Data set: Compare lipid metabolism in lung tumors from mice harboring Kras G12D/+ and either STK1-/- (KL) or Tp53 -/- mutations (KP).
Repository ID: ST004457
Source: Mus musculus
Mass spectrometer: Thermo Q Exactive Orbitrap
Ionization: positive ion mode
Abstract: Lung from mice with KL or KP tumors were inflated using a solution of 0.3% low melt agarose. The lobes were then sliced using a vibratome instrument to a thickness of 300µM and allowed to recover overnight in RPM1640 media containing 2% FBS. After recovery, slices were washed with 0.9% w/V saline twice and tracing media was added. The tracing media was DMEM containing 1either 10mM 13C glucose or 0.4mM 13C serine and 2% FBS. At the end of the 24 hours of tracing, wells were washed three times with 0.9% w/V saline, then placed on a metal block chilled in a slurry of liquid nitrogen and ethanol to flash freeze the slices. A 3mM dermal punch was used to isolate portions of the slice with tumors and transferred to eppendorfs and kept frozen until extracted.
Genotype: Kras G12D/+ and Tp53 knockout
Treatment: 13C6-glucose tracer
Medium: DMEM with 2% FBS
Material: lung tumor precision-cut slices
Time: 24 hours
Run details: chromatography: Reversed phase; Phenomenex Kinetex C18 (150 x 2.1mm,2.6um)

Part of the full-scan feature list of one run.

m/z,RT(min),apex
794.708,13.54,5.7e6
908.769,13.54,5.2e6
800.653,13.54,4.5e6
820.707,13.54,4.3e6
844.722,13.54,3.6e6
786.683,13.54,3.5e6
796.716,13.54,2.3e6
821.665,13.54,2.1e6
831.743,13.54,1.7e6
624.629,13.54,1.6e6
666.585,13.54,1.1e6
888.801,13.55,6.5e6
725.397,13.55,6.1e6
605.551,13.55,1.1e6
977.760,13.55,8.6e5
876.660,13.56,1.9e6
907.794,13.56,8.4e5
642.579,13.57,1.1e6
974.750,13.58,5.3e6
842.713,13.58,4.4e6
903.811,13.58,3.6e6
606.599,13.58,1.2e6
847.626,13.58,1.1e6
895.687,13.58,8.5e5
836.728,13.59,5.2e6
801.620,13.59,2.6e6
860.759,13.59,2.2e6
668.655,13.59,2.1e6
906.758,13.59,1.2e6
624.611,13.59,1.1e6
579.582,13.59,8.7e5
830.708,13.60,7.0e6
881.778,13.61,7.9e6
889.804,13.61,3.8e6
909.772,13.61,3.3e6
812.696,13.61,2.8e6
1684.542,13.61,2.2e6
861.681,13.61,2.1e6
650.644,13.61,1.9e6
958.785,13.61,9.1e5
904.815,13.61,8.5e5
875.655,13.61,4.9e6
800.616,13.61,4.5e6
932.807,13.61,3.5e6
850.670,13.61,2.5e6
802.624,13.61,9.0e5
833.711,13.62,5.6e6
568.529,13.62,1.1e6
804.698,13.63,5.4e6
599.543,13.63,9.7e5
885.729,13.63,8.5e5
781.675,13.63,8.0e5
874.653,13.64,7.6e6
997.805,13.64,4.5e6
647.501,13.64,2.6e6
1683.538,13.64,1.9e6
848.615,13.64,1.8e6
1685.544,13.64,1.4e6
797.714,13.64,1.0e6
827.672,13.64,1.0e6
934.813,13.64,8.2e5
806.569,13.64,7.9e5
793.701,13.65,7.6e6
798.682,13.65,4.1e6
832.241,13.65,3.6e6
871.714,13.65,3.2e6
595.529,13.65,2.8e6
617.511,13.65,2.7e6
905.757,13.65,2.1e6
620.522,13.65,1.9e6
786.692,13.65,1.7e6
890.809,13.65,1.2e6
891.667,13.65,1.0e6
802.727,13.65,8.4e5
610.592,13.66,2.3e6
806.705,13.66,1.7e6
598.540,13.66,1.7e6
780.671,13.66,1.5e6
803.730,13.66,1.5e6
592.569,13.66,8.1e5
759.636,13.66,8.0e5
634.622,13.67,1.1e6
685.572,13.67,9.4e5
1686.547,13.67,8.4e5
795.708,13.68,2.5e6
890.662,13.68,2.1e6
799.717,13.68,1.5e6
859.726,13.68,1.3e6
684.568,13.68,1.2e6
1314.201,13.68,1.2e6
878.666,13.68,1.0e6
627.606,13.68,9.3e5
588.556,13.68,8.1e5
762.528,13.68,8.0e5
798.715,13.68,7.9e5
996.801,13.68,6.2e6
1501.347,13.68,2.0e6
1292.219,13.68,2.0e6
705.661,13.68,1.7e6
910.778,13.68,1.0e6
826.668,13.69,1.9e6
845.674,13.70,5.1e6
640.624,13.70,3.1e6
823.727,13.70,3.0e6
874.632,13.70,1.7e6
763.593,13.70,8.6e5
878.758,13.71,2.9e6
1076.789,13.71,1.0e6
825.620,13.72,3.6e6
553.519,13.72,2.2e6
1002.774,13.72,1.6e6
880.796,13.72,1.4e6
821.721,13.73,6.5e6
570.545,13.73,1.9e6
535.508,13.74,2.8e6
651.534,13.74,1.4e6
849.685,13.74,1.1e6
837.682,13.75,7.8e6
824.616,13.75,7.0e6
823.666,13.75,4.3e6
623.502,13.75,4.2e6
805.701,13.75,3.2e6
825.734,13.75,3.1e6
609.524,13.75,2.1e6
669.545,13.75,2.1e6
824.731,13.75,1.9e6
917.732,13.75,1.8e6
691.527,13.75,1.4e6
831.753,13.75,1.4e6
919.687,13.75,1.3e6
864.708,13.75,1.3e6
807.705,13.75,1.1e6
848.683,13.75,9.0e5
830.751,13.75,8.9e5
915.727,13.75,8.1e5
554.523,13.75,7.9e5
689.581,13.75,5.8e6
622.613,13.75,5.7e6
916.678,13.75,3.5e6
879.761,13.75,2.6e6
998.809,13.75,2.1e6
869.673,13.75,1.5e6
868.722,13.75,1.3e6
707.541,13.75,8.5e5
571.549,13.75,8.3e5
654.596,13.75,8.2e5
630.544,13.76,1.7e6
652.538,13.76,1.0e6
831.695,13.76,8.7e5
649.516,13.77,5.4e6
668.561,13.77,1.7e6
914.722,13.77,1.1e6
608.597,13.78,3.4e6
867.668,13.78,3.3e6
867.718,13.78,1.9e6
660.558,13.78,1.6e6
763.594,13.78,1.1e6
876.683,13.78,1.0e6
765.611,13.78,8.9e5
590.587,13.79,3.4e6
759.740,13.79,1.0e6
754.655,13.79,8.1e5
732.590,13.80,2.1e6
962.758,13.80,1.2e6
866.664,13.81,5.9e6
745.693,13.81,3.8e6
753.720,13.81,2.3e6
775.677,13.81,1.0e6
757.732,13.81,9.6e5
826.632,13.81,4.8e6
749.706,13.81,2.4e6
751.713,13.81,2.2e6
844.736,13.81,1.9e6
1705.523,13.81,1.2e6
781.702,13.81,9.7e5
943.749,13.81,8.2e5
772.666,13.82,2.9e6
740.522,13.82,1.5e6
1028.790,13.82,1.5e6
892.806,13.82,1.1e6
808.621,13.83,2.4e6
988.805,13.83,1.4e6
1711.482,13.83,1.1e6
935.873,13.83,9.4e5
928.774,13.83,9.0e5
789.547,13.83,8.5e5
594.545,13.84,4.9e6
951.741,13.84,4.0e6
953.747,13.84,1.2e6
754.723,13.84,1.1e6
600.507,13.84,1.1e6
932.864,13.84,1.0e6
733.593,13.84,9.4e5
899.702,13.84,7.9e5
767.767,13.84,7.9e5
876.782,13.85,4.4e6
895.687,13.85,4.0e6
747.700,13.85,2.1e6
857.747,13.85,1.9e6
746.696,13.85,1.6e6
